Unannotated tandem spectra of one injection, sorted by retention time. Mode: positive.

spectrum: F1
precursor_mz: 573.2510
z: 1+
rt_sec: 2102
productMz: [253.1026,271.1144,325.1253,343.1350,344.1400,485.1956,501.2266,502.2298,503.2454,573.2498]
rel_int: [20,41,42,258,86,14,175,39,15,999]

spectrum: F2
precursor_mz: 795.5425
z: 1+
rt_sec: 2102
productMz: [124.9998,184.0722,185.0740,186.0746,341.3000,583.2807,795.5403]
rel_int: [20,335,21,6,5,5,999]

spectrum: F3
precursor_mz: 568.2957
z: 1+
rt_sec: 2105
productMz: [100.0469,101.0573,111.0419,123.0773,143.0679,187.0688,247.0731,277.1918,278.2048,279.2029]
rel_int: [999,137,40,40,48,38,39,38,54,59]

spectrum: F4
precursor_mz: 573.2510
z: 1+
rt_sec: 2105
productMz: [111.0801,271.1160,325.1220,343.1342,344.1368,345.1448,485.1904,501.2283,502.2299,573.2496]
rel_int: [14,32,40,289,63,14,13,138,31,999]

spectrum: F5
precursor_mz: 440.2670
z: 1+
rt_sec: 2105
productMz: [101.0224,109.1000,117.0170,119.0847,121.1007,131.0794,134.9739,173.1296,180.9785,415.1956]
rel_int: [999,405,232,156,170,175,519,183,193,183]

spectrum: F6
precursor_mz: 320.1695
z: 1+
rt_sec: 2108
productMz: [100.0478,105.0714,119.0821,129.0732,135.0760,147.1157,148.1186,170.1141,197.0247,223.9630]
rel_int: [999,843,261,262,260,256,295,261,274,277]

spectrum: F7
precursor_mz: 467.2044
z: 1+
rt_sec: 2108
productMz: [107.0844,109.0935,135.1108,146.1012,155.0828,185.1434,188.0364,195.1171,198.9644,242.9560]
rel_int: [340,216,163,150,180,202,182,238,999,412]

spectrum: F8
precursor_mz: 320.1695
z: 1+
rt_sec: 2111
productMz: [100.0454,105.0704,107.0833,113.0279,120.9958,127.0505,132.0880,137.0189,157.0995,234.1338]
rel_int: [999,345,120,121,111,170,142,124,160,159]

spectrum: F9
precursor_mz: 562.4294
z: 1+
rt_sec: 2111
productMz: [107.0859,109.1003,121.0991,174.9366,239.0927,307.2607,308.2652,309.2768,310.2875,311.2941]
rel_int: [257,462,202,243,235,999,362,893,186,509]

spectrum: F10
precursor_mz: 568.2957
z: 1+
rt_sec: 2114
productMz: [100.0477,101.0563,109.0650,109.1000,117.0563,145.0990,171.0626,247.1652,269.2422,273.1349]
rel_int: [999,99,48,37,44,35,39,35,30,41]

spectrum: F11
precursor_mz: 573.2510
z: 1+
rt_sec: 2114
productMz: [253.1053,271.1123,325.1270,343.1348,344.1372,345.1450,485.2014,501.2257,502.2325,573.2508]
rel_int: [30,70,27,311,89,16,25,150,55,999]

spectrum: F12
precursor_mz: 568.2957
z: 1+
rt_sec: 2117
productMz: [100.0471,101.0511,119.0830,133.0960,135.1138,143.0694,251.1694,283.2650,287.1465,311.2860]
rel_int: [999,168,54,41,53,49,37,93,65,40]

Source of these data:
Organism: Homo sapiens
Acquired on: 6530 QTOF
This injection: time: 30 min
Study: sildenafil human invitro metabolites as time
Tags: sildenafil, metabolism
Accession: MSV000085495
